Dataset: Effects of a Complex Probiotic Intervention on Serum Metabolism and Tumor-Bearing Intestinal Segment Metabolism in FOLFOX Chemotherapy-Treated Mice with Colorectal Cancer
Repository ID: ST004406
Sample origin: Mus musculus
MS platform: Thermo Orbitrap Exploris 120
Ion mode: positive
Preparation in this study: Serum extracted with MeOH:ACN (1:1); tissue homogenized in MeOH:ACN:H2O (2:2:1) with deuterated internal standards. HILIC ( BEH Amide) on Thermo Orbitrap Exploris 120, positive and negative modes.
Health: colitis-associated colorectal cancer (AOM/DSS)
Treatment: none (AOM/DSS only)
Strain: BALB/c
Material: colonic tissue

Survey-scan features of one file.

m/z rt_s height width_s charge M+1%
169.058 226 3.8e5 5 - -
444.281 226 3.6e5 6 - -
253.129 226 3.2e5 11 - -
185.032 226 3.0e5 5 - -
234.123 227 2.7e6 6 - -
203.139 227 1.5e6 7 - -
157.061 227 1.1e6 3 - -
213.098 227 1.1e6 13 - -
128.070 227 1.1e6 15 - -
371.240 227 1.0e6 5 1 18
284.135 227 8.8e5 9 - -
227.114 227 7.0e5 16 - -
345.224 227 6.9e5 5 - -
186.123 227 6.7e5 5 - -
372.142 227 6.3e5 3 - -
229.154 227 6.2e5 15 - -
181.085 227 6.1e5 3 - -
446.236 227 6.1e5 5 - -
95.060 227 5.3e5 11 - -
212.103 227 4.6e5 3 - -
539.282 227 3.9e5 3 - -
168.077 227 3.9e5 15 - -
274.140 227 3.9e5 5 - -
255.145 227 3.6e5 11 - -
275.190 227 3.5e5 6 - -
177.024 227 3.1e5 11 - -
113.090 227 3.1e5 11 - -
170.092 228 2.5e6 12 1 7
284.160 228 2.3e6 7 1 13
249.108 228 1.9e6 4 - -
201.087 228 1.5e6 3 - -
347.043 228 9.2e5 3 - -
346.172 228 8.3e5 4 - -
110.071 228 7.7e5 14 - -
255.098 228 7.6e5 13 - -
104.070 228 7.4e5 16 - -
270.119 228 7.3e5 11 - -
129.066 228 4.9e5 14 - -
404.225 228 3.8e5 3 - -
130.097 228 3.7e5 13 - -
